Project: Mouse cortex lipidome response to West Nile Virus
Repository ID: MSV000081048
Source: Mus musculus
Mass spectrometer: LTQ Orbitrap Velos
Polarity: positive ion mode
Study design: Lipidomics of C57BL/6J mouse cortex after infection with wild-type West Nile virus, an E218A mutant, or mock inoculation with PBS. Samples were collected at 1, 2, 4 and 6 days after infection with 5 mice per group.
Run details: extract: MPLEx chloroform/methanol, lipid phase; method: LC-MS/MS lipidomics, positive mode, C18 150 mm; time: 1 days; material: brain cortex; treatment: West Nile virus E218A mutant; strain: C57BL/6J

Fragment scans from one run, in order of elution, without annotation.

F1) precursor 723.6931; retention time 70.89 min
mz=707.7639 ab=90
mz=707.0570 ab=94
mz=705.9735 ab=100
mz=681.5951 ab=94
mz=679.6042 ab=62
mz=663.8790 ab=40
mz=626.6490 ab=82
mz=600.6238 ab=40
mz=364.3203 ab=75
mz=361.2963 ab=61

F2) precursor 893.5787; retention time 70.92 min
mz=876.5763 ab=10
mz=875.7986 ab=9
mz=855.8124 ab=2
mz=836.4113 ab=2
mz=795.7673 ab=4
mz=519.5418 ab=100
mz=502.3129 ab=3
mz=501.5076 ab=47
mz=389.3992 ab=3
mz=340.0136 ab=15

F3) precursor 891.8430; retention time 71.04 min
mz=873.8052 ab=100
mz=855.8971 ab=25
mz=832.9261 ab=21
mz=806.7374 ab=23
mz=717.6431 ab=28
mz=635.6129 ab=46
mz=621.5291 ab=67
mz=609.2383 ab=21
mz=607.6398 ab=23
mz=587.5568 ab=79

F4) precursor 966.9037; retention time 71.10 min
mz=957.7969 ab=15
mz=949.7546 ab=25
mz=948.7242 ab=100
mz=923.0889 ab=16
mz=879.4260 ab=32
mz=721.9042 ab=16
mz=709.4200 ab=17
mz=684.5574 ab=22
mz=507.5229 ab=17
mz=497.5284 ab=14

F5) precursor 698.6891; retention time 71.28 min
mz=698.6802 ab=62
mz=681.5690 ab=38
mz=453.4368 ab=100
mz=452.4507 ab=75
mz=425.3873 ab=59
mz=424.4032 ab=73
mz=312.2411 ab=57
mz=311.1834 ab=39
mz=284.2881 ab=47
mz=283.2625 ab=42

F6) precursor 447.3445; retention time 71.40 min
mz=429.4893 ab=11
mz=415.3519 ab=1
mz=389.1017 ab=3
mz=307.1201 ab=26
mz=289.7292 ab=2
mz=289.1198 ab=100
mz=167.0507 ab=1
mz=149.0507 ab=4
mz=141.0933 ab=56
mz=140.1855 ab=1

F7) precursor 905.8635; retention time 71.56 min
mz=650.6047 ab=7
mz=649.5494 ab=69
mz=623.5159 ab=3
mz=622.4989 ab=7
mz=621.5311 ab=100
mz=605.6044 ab=5
mz=602.6616 ab=6
mz=601.5311 ab=62
mz=579.5634 ab=8
mz=327.2201 ab=5

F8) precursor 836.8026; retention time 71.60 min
mz=836.8112 ab=100
mz=818.7775 ab=8
mz=795.1420 ab=5
mz=777.1837 ab=3
mz=755.3182 ab=2
mz=748.6493 ab=3
mz=651.7700 ab=6
mz=581.7183 ab=2
mz=577.5386 ab=3
mz=531.2640 ab=3

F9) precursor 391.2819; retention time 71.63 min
mz=373.3785 ab=3
mz=279.0866 ab=100
mz=260.9987 ab=23
mz=167.0255 ab=17
mz=148.9372 ab=92
mz=113.0970 ab=31
mz=71.0906 ab=6

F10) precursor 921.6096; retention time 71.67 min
mz=904.7096 ab=14
mz=903.9722 ab=12
mz=902.9286 ab=4
mz=836.6069 ab=4
mz=548.2092 ab=3
mz=547.4877 ab=100
mz=529.6166 ab=77
mz=389.4674 ab=3
mz=361.4217 ab=3
mz=339.9705 ab=13

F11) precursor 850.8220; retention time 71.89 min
mz=833.7509 ab=45
mz=832.9226 ab=22
mz=823.8944 ab=8
mz=810.5117 ab=7
mz=715.9084 ab=21
mz=579.6064 ab=8
mz=577.6157 ab=100
mz=551.4732 ab=59
mz=493.7020 ab=9
mz=417.6891 ab=7

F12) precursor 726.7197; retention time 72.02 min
mz=628.5355 ab=73
mz=453.4589 ab=70
mz=452.4576 ab=73
mz=425.4261 ab=60
mz=424.4233 ab=68
mz=363.2856 ab=72
mz=340.3277 ab=100
mz=312.2967 ab=92
mz=311.2920 ab=60
mz=264.2687 ab=91

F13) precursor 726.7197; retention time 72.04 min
mz=453.4545 ab=79
mz=452.4362 ab=100
mz=451.3993 ab=30
mz=425.4402 ab=66
mz=424.4029 ab=73
mz=341.2885 ab=31
mz=340.2908 ab=73
mz=339.3330 ab=39
mz=312.2456 ab=64
mz=311.2153 ab=41

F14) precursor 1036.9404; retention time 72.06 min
mz=1019.1188 ab=64
mz=861.9152 ab=50
mz=847.8566 ab=53
mz=791.8235 ab=44
mz=651.6714 ab=66
mz=623.5680 ab=100
mz=595.5157 ab=60
mz=479.5737 ab=80
mz=451.4621 ab=88
mz=423.4220 ab=53

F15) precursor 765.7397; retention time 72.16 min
mz=757.5018 ab=7
mz=748.6906 ab=4
mz=747.6569 ab=19
mz=667.6484 ab=6
mz=625.3966 ab=8
mz=624.5134 ab=100
mz=623.6726 ab=10
mz=553.1866 ab=4
mz=530.4178 ab=4
mz=481.3058 ab=3

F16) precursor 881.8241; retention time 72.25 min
mz=864.8859 ab=30
mz=608.6487 ab=48
mz=607.6051 ab=54
mz=606.5779 ab=23
mz=582.5710 ab=64
mz=581.5320 ab=80
mz=580.5177 ab=100
mz=579.5569 ab=82
mz=578.6631 ab=37
mz=577.5618 ab=10

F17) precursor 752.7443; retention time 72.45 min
mz=752.7446 ab=89
mz=737.6350 ab=16
mz=736.7018 ab=36
mz=695.5398 ab=27
mz=480.4707 ab=100
mz=479.4252 ab=37
mz=393.4134 ab=13
mz=392.2380 ab=13
mz=312.3572 ab=33
mz=311.2658 ab=56

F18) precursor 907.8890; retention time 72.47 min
mz=890.8936 ab=100
mz=889.7456 ab=45
mz=550.6000 ab=33
mz=522.4825 ab=56
mz=508.5980 ab=35
mz=494.4860 ab=26
mz=466.4667 ab=23
mz=451.5539 ab=33
mz=424.4568 ab=26
mz=423.4831 ab=23

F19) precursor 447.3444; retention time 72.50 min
mz=431.0956 ab=2
mz=430.3535 ab=1
mz=429.3472 ab=7
mz=307.0859 ab=28
mz=289.0852 ab=100
mz=286.8613 ab=1
mz=281.2708 ab=1
mz=148.9427 ab=6
mz=141.0468 ab=61
mz=85.0852 ab=12

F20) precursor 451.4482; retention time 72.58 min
mz=434.2909 ab=21
mz=433.3601 ab=28
mz=398.4269 ab=8
mz=397.4117 ab=100
mz=391.2570 ab=6
mz=379.3723 ab=6
mz=377.4021 ab=12
mz=361.3917 ab=6
mz=265.1758 ab=6
mz=191.1795 ab=4

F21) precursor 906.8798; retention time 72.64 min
mz=906.8732 ab=100
mz=889.8488 ab=49
mz=633.6832 ab=41
mz=607.6367 ab=24
mz=605.5554 ab=49
mz=579.6151 ab=26
mz=521.6731 ab=31
mz=507.6197 ab=24
mz=493.5527 ab=31
mz=479.5003 ab=28

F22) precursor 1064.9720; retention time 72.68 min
mz=1048.2903 ab=29
mz=1047.1720 ab=100
mz=1036.1333 ab=14
mz=1019.1678 ab=13
mz=1007.4507 ab=11
mz=996.6720 ab=11
mz=980.0432 ab=11
mz=919.0798 ab=20
mz=886.1871 ab=9
mz=827.2020 ab=11

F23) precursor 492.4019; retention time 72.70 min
mz=474.5619 ab=27
mz=473.8493 ab=9
mz=456.2376 ab=5
mz=450.7665 ab=3
mz=447.9939 ab=5
mz=447.2908 ab=100
mz=433.2132 ab=3
mz=432.4892 ab=8
mz=415.2623 ab=3
mz=278.1507 ab=3

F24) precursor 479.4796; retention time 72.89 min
mz=461.4021 ab=5
mz=426.3887 ab=10
mz=425.4303 ab=100
mz=407.4945 ab=3
mz=405.4225 ab=16
mz=389.4692 ab=2
mz=387.4601 ab=4
mz=321.3639 ab=2
mz=265.2327 ab=2
mz=125.1129 ab=1

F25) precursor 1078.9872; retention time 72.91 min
mz=1061.1562 ab=100
mz=1051.2885 ab=17
mz=1035.2847 ab=39
mz=1034.2067 ab=28
mz=1022.4269 ab=14
mz=1021.0797 ab=16
mz=1002.0813 ab=13
mz=978.8759 ab=14
mz=977.7242 ab=18
mz=949.0651 ab=12

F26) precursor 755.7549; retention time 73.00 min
mz=753.8201 ab=19
mz=746.8096 ab=35
mz=737.7549 ab=60
mz=736.8882 ab=31
mz=719.8263 ab=34
mz=702.0786 ab=18
mz=696.8760 ab=27
mz=695.4370 ab=33
mz=504.7206 ab=23
mz=387.1392 ab=100

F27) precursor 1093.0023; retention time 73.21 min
mz=1076.0648 ab=54
mz=1075.1394 ab=100
mz=1051.0267 ab=17
mz=1049.4670 ab=9
mz=1047.2699 ab=23
mz=991.4584 ab=14
mz=963.2028 ab=8
mz=895.1024 ab=9
mz=707.9141 ab=10
mz=496.6984 ab=10

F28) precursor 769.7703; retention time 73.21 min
mz=684.0965 ab=22
mz=503.0426 ab=24
mz=401.0232 ab=23
mz=399.9941 ab=100
mz=278.0561 ab=24
mz=266.9795 ab=30
mz=205.9622 ab=24
mz=183.1583 ab=25
mz=106.8590 ab=26
mz=106.1135 ab=23

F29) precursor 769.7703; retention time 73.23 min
mz=752.8965 ab=22
mz=751.7612 ab=53
mz=726.5717 ab=26
mz=711.5702 ab=17
mz=709.5874 ab=15
mz=641.5860 ab=13
mz=628.4578 ab=100
mz=513.4923 ab=15
mz=467.9968 ab=15
mz=333.2206 ab=21

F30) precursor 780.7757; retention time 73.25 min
mz=764.4369 ab=100
mz=756.4125 ab=54
mz=745.7609 ab=50
mz=707.8594 ab=63
mz=705.5879 ab=91
mz=599.8693 ab=50
mz=523.5486 ab=48
mz=485.4414 ab=59
mz=413.2836 ab=85
mz=385.3909 ab=87

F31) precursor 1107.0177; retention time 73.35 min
mz=1090.9524 ab=34
mz=1090.2479 ab=20
mz=1089.0992 ab=100
mz=1071.5411 ab=23
mz=1061.1725 ab=23
mz=1045.0350 ab=26
mz=977.4652 ab=23
mz=950.8694 ab=25
mz=949.1562 ab=19
mz=423.3900 ab=25

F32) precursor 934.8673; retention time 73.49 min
mz=917.9590 ab=17
mz=689.7333 ab=16
mz=663.7297 ab=97
mz=661.7358 ab=75
mz=635.7327 ab=100
mz=633.5917 ab=61
mz=605.7167 ab=39
mz=577.5828 ab=43
mz=549.5541 ab=22
mz=521.5023 ab=15

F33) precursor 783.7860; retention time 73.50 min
mz=664.7518 ab=7
mz=633.1562 ab=5
mz=285.2861 ab=5
mz=267.2955 ab=5
mz=185.0746 ab=9
mz=184.0727 ab=100
mz=146.9814 ab=10
mz=113.9953 ab=4
mz=97.8554 ab=5

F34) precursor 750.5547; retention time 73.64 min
mz=733.6631 ab=46
mz=732.6893 ab=100
mz=731.7750 ab=16
mz=714.8645 ab=23
mz=705.7888 ab=35
mz=609.5845 ab=92
mz=390.3188 ab=96
mz=387.3037 ab=32
mz=365.1955 ab=16
mz=364.3358 ab=33

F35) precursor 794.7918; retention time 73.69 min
mz=778.7136 ab=29
mz=508.6025 ab=35
mz=466.5137 ab=36
mz=452.4303 ab=100
mz=451.5330 ab=91
mz=424.5181 ab=58
mz=382.4427 ab=52
mz=381.4107 ab=61
mz=354.3643 ab=73
mz=353.3766 ab=66

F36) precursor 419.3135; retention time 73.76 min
mz=402.3331 ab=16
mz=401.3831 ab=45
mz=383.3750 ab=10
mz=377.1383 ab=5
mz=363.2061 ab=6
mz=293.1398 ab=36
mz=289.2040 ab=4
mz=275.0837 ab=100
mz=149.0714 ab=10
mz=127.0501 ab=49

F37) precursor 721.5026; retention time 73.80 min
mz=703.7213 ab=100
mz=692.3893 ab=21
mz=683.9832 ab=14
mz=673.3003 ab=14
mz=661.6245 ab=33
mz=660.9027 ab=31
mz=641.4738 ab=22
mz=595.3896 ab=18
mz=431.3374 ab=19
mz=184.0939 ab=21

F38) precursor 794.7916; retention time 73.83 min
mz=777.4916 ab=63
mz=710.7014 ab=34
mz=653.7452 ab=47
mz=632.8494 ab=77
mz=535.9655 ab=94
mz=423.3362 ab=38
mz=408.8328 ab=44
mz=381.3587 ab=41
mz=339.6652 ab=52
mz=325.3917 ab=100

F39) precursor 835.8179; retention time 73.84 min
mz=789.4169 ab=6
mz=737.3032 ab=6
mz=708.8443 ab=6
mz=688.5734 ab=7
mz=680.0899 ab=6
mz=649.8217 ab=5
mz=580.3751 ab=6
mz=483.0962 ab=5
mz=185.0765 ab=11
mz=184.0726 ab=100

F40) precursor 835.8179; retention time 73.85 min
mz=818.7308 ab=78
mz=817.7949 ab=51
mz=805.4050 ab=36
mz=802.0035 ab=55
mz=776.6843 ab=32
mz=577.5420 ab=34
mz=529.2848 ab=32
mz=467.1050 ab=37
mz=359.4330 ab=35
mz=183.9908 ab=100

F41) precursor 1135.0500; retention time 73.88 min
mz=1118.2798 ab=66
mz=1117.2510 ab=100
mz=1099.3716 ab=21
mz=1089.2164 ab=29
mz=933.3541 ab=22
mz=749.8551 ab=19
mz=732.6085 ab=20
mz=641.7404 ab=21
mz=507.5011 ab=27
mz=276.7307 ab=27

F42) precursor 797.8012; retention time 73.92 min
mz=780.7136 ab=63
mz=779.8119 ab=100
mz=768.8403 ab=18
mz=766.7544 ab=19
mz=755.6210 ab=36
mz=675.5164 ab=20
mz=656.5385 ab=94
mz=635.6819 ab=20
mz=538.9133 ab=19
mz=525.5487 ab=28

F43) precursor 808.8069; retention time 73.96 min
mz=791.5522 ab=40
mz=480.5316 ab=58
mz=479.4630 ab=42
mz=452.4139 ab=51
mz=451.4575 ab=62
mz=424.4434 ab=100
mz=423.4565 ab=68
mz=396.4369 ab=34
mz=395.4284 ab=37
mz=367.3886 ab=50

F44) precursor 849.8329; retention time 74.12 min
mz=833.1825 ab=44
mz=831.8855 ab=100
mz=818.1239 ab=30
mz=757.5634 ab=19
mz=745.8979 ab=19
mz=744.7451 ab=19
mz=709.4052 ab=18
mz=656.1026 ab=20
mz=639.5098 ab=23
mz=465.2887 ab=21

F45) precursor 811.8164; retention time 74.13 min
mz=792.0295 ab=2
mz=569.9294 ab=2
mz=542.2554 ab=3
mz=356.1801 ab=3
mz=328.9796 ab=2
mz=264.2698 ab=7
mz=193.9334 ab=2
mz=185.0762 ab=9
mz=184.0728 ab=100
mz=106.8587 ab=2

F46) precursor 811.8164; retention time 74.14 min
mz=794.8898 ab=27
mz=794.0688 ab=100
mz=752.5474 ab=64
mz=649.5540 ab=25
mz=633.8242 ab=18
mz=631.7544 ab=77
mz=538.6604 ab=18
mz=509.4552 ab=21
mz=508.5574 ab=14
mz=184.0555 ab=81

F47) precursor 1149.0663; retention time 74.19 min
mz=1131.9639 ab=17
mz=1131.0823 ab=100
mz=1108.8198 ab=27
mz=1105.3394 ab=17
mz=1102.1448 ab=20
mz=1064.8535 ab=14
mz=1061.2318 ab=15
mz=1051.6218 ab=14
mz=763.7441 ab=31
mz=507.5627 ab=26

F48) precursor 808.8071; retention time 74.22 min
mz=790.8270 ab=100
mz=774.5027 ab=31
mz=749.5895 ab=47
mz=646.6661 ab=61
mz=628.7637 ab=41
mz=625.6703 ab=57
mz=507.6985 ab=69
mz=367.4111 ab=44
mz=339.4128 ab=29
mz=183.9947 ab=81

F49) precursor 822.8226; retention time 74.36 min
mz=508.5535 ab=100
mz=507.5182 ab=48
mz=479.5442 ab=78
mz=466.5613 ab=54
mz=452.4724 ab=52
mz=451.4948 ab=66
mz=382.3913 ab=54
mz=381.3590 ab=73
mz=354.4376 ab=49
mz=353.3210 ab=71

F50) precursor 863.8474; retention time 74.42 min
mz=845.6708 ab=100
mz=804.6812 ab=87
mz=756.5892 ab=54
mz=681.3866 ab=55
mz=607.6859 ab=41
mz=592.8680 ab=97
mz=590.6315 ab=52
mz=579.2813 ab=50
mz=547.7084 ab=46
mz=307.2567 ab=51

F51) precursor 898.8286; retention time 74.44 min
mz=881.7688 ab=100
mz=880.9786 ab=71
mz=879.9131 ab=29
mz=757.6216 ab=32
mz=599.4783 ab=29
mz=513.5778 ab=32
mz=485.4953 ab=68
mz=457.3732 ab=49
mz=451.5340 ab=37
mz=423.4640 ab=33

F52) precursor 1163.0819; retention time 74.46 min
mz=1146.6564 ab=17
mz=1145.1626 ab=100
mz=1108.2864 ab=19
mz=1105.6066 ab=30
mz=1103.0079 ab=20
mz=1021.2351 ab=16
mz=875.8717 ab=43
mz=791.8199 ab=25
mz=763.7249 ab=31
mz=395.6993 ab=18

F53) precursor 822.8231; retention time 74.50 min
mz=763.7100 ab=33
mz=678.6780 ab=28
mz=633.5620 ab=17
mz=535.6315 ab=88
mz=521.6465 ab=25
mz=507.5916 ab=100
mz=423.3872 ab=19
mz=381.4702 ab=31
mz=367.3051 ab=26
mz=325.3596 ab=54

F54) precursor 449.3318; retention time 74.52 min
mz=431.4200 ab=100
mz=421.5184 ab=12
mz=405.2943 ab=14
mz=393.2830 ab=13
mz=390.4494 ab=15
mz=377.4433 ab=11
mz=291.2216 ab=34
mz=290.3199 ab=39
mz=142.0683 ab=25
mz=141.1737 ab=43

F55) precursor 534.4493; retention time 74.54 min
mz=534.4572 ab=79
mz=525.9476 ab=14
mz=517.3722 ab=93
mz=516.4274 ab=100
mz=499.3609 ab=23
mz=449.0973 ab=9
mz=386.1761 ab=14
mz=362.3011 ab=11
mz=295.1749 ab=17
mz=237.1042 ab=12

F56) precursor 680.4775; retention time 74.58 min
mz=663.6145 ab=60
mz=662.6191 ab=100
mz=661.9905 ab=11
mz=645.5509 ab=21
mz=635.6947 ab=7
mz=624.3099 ab=89
mz=622.4478 ab=8
mz=608.4730 ab=8
mz=568.3478 ab=12
mz=450.4947 ab=7

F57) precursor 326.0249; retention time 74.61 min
mz=309.1631 ab=9
mz=308.3019 ab=56
mz=307.1659 ab=27
mz=290.2010 ab=7
mz=284.1991 ab=7
mz=279.1508 ab=8
mz=269.2524 ab=8
mz=268.1149 ab=7
mz=266.9837 ab=58
mz=266.0030 ab=100

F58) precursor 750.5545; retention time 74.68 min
mz=733.8503 ab=71
mz=732.6364 ab=100
mz=705.2091 ab=12
mz=692.4308 ab=13
mz=652.7721 ab=17
mz=609.5442 ab=44
mz=390.3438 ab=97
mz=387.1558 ab=15
mz=365.3965 ab=13
mz=364.3259 ab=30

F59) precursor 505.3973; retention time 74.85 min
mz=488.4649 ab=39
mz=487.4956 ab=100
mz=469.4037 ab=6
mz=462.3586 ab=7
mz=460.2555 ab=5
mz=451.4557 ab=6
mz=449.2935 ab=5
mz=447.3019 ab=6
mz=361.2269 ab=8
mz=125.1382 ab=5

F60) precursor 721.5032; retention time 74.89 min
mz=704.6685 ab=100
mz=703.3579 ab=57
mz=661.6747 ab=17
mz=606.6041 ab=26
mz=595.5098 ab=8
mz=590.9865 ab=8
mz=580.6181 ab=28
mz=573.4983 ab=8
mz=442.1224 ab=8
mz=184.0466 ab=7
